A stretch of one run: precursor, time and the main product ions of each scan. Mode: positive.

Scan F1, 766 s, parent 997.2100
| m/z | rel. int. |
|---|---|
| 541.121 | 100 |
| 433.076 | 32 |
| 615.139 | 23 |
| 929.228 | 23 |
| 467.103 | 23 |
| 211.019 | 9 |
| 507.094 | 8 |
| 137.001 | 8 |
| 359.057 | 3 |

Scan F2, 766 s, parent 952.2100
| m/z | rel. int. |
|---|---|
| 542.120 | 100 |
| 541.120 | 79 |
| 433.076 | 28 |
| 616.139 | 17 |
| 467.101 | 17 |
| 468.102 | 15 |
| 434.078 | 14 |
| 355.070 | 14 |
| 615.142 | 13 |
| 137.001 | 12 |
| 299.061 | 12 |
| 542.041 | 7 |
| 359.027 | 6 |
| 357.068 | 6 |
| 167.055 | 5 |
| 91.057 | 5 |
| 508.093 | 5 |
| 285.008 | 5 |
| 211.019 | 5 |
| 223.063 | 5 |
| 433.726 | 4 |
| 391.829 | 4 |

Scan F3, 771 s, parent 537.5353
| m/z | rel. int. |
|---|---|
| 282.279 | 100 |
| 281.295 | 32 |
| 299.305 | 22 |
| 537.536 | 6 |

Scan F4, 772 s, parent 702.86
| m/z | rel. int. |
|---|---|
| 226.952 | 100 |
| 158.964 | 56 |
| 90.977 | 36 |
| 362.927 | 23 |
| 294.939 | 6 |
| 430.914 | 6 |

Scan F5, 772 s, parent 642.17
| m/z | rel. int. |
|---|---|
| 237.079 | 100 |
| 445.084 | 44 |
| 371.065 | 42 |
| 181.071 | 34 |
| 359.030 | 33 |
| 299.061 | 25 |
| 91.057 | 12 |
| 355.069 | 10 |
| 163.060 | 8 |
| 371.436 | 7 |
| 469.799 | 7 |
| 178.010 | 6 |
| 498.546 | 6 |
| 270.227 | 5 |
| 215.052 | 5 |
| 103.932 | 5 |
| 98.911 | 5 |

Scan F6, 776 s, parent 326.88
| m/z | rel. int. |
|---|---|
| 90.977 | 100 |
| 158.964 | 16 |
| 191.029 | 5 |

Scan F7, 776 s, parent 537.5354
| m/z | rel. int. |
|---|---|
| 282.279 | 100 |
| 281.295 | 31 |
| 299.305 | 22 |
| 537.533 | 6 |

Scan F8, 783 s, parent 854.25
| m/z | rel. int. |
|---|---|
| 91.057 | 100 |
| 357.069 | 65 |
| 301.059 | 50 |
| 299.059 | 41 |
| 167.056 | 40 |
| 355.071 | 40 |
| 285.009 | 36 |
| 356.070 | 36 |
| 359.027 | 32 |
| 361.026 | 31 |
| 287.007 | 26 |
| 360.030 | 26 |
| 358.066 | 21 |
| 286.010 | 20 |
| 225.042 | 13 |
| 300.062 | 12 |
| 223.064 | 12 |
| 362.028 | 11 |
| 431.088 | 10 |
| 359.068 | 10 |
| 149.045 | 9 |
| 92.057 | 9 |

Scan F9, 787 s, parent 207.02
| m/z | rel. int. |
|---|---|
| 115.964 | 100 |
| 133.975 | 30 |
| 184.002 | 14 |
| 165.991 | 9 |
| 116.972 | 6 |
| 156.991 | 5 |

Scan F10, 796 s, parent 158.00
| m/z | rel. int. |
|---|---|
| 125.003 | 100 |
| 106.992 | 52 |
| 97.008 | 42 |
| 78.997 | 10 |
| 87.044 | 5 |
| 111.968 | 4 |

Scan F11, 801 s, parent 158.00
| m/z | rel. int. |
|---|---|
| 125.003 | 100 |
| 106.992 | 50 |
| 97.008 | 41 |
| 78.997 | 9 |

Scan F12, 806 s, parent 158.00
| m/z | rel. int. |
|---|---|
| 125.003 | 100 |
| 106.992 | 49 |
| 97.008 | 43 |
| 78.997 | 11 |

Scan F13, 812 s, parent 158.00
| m/z | rel. int. |
|---|---|
| 125.003 | 100 |
| 106.992 | 50 |
| 97.008 | 43 |
| 78.997 | 9 |

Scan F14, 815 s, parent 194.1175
| m/z | rel. int. |
|---|---|
| 194.118 | 100 |
| 135.044 | 50 |
| 170.973 | 23 |
| 141.970 | 13 |
| 142.978 | 8 |
| 82.933 | 5 |
| 107.049 | 2 |
| 149.060 | 2 |

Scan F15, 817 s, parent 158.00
| m/z | rel. int. |
|---|---|
| 125.003 | 100 |
| 106.992 | 47 |
| 97.008 | 41 |
| 78.997 | 10 |
| 111.968 | 4 |

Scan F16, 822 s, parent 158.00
| m/z | rel. int. |
|---|---|
| 125.002 | 100 |
| 106.992 | 49 |
| 97.008 | 35 |
| 78.997 | 10 |
| 111.968 | 3 |

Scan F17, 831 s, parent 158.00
| m/z | rel. int. |
|---|---|
| 125.002 | 100 |
| 106.992 | 47 |
| 97.008 | 40 |
| 78.997 | 11 |
| 111.968 | 3 |

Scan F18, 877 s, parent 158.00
| m/z | rel. int. |
|---|---|
| 125.003 | 100 |
| 106.992 | 52 |
| 97.008 | 41 |
| 78.997 | 11 |

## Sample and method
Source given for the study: environmental samples
Acquired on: Q Exactive
Study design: Coral reef dissolved organic matter was extracted from incubation experiments in Hawaii and analysed by untargeted LC-MS/MS. The design likely compares incubations with different benthic organisms and water sources.
Preparation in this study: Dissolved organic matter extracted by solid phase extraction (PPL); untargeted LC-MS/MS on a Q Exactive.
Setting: coral reef incubation experiment
Extract: solid phase extraction PPL
Material: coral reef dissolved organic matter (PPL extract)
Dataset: Coral reef DOM - REACTOME Hawaii 2017
Keywords: Coral, Incubation, Marine DOM
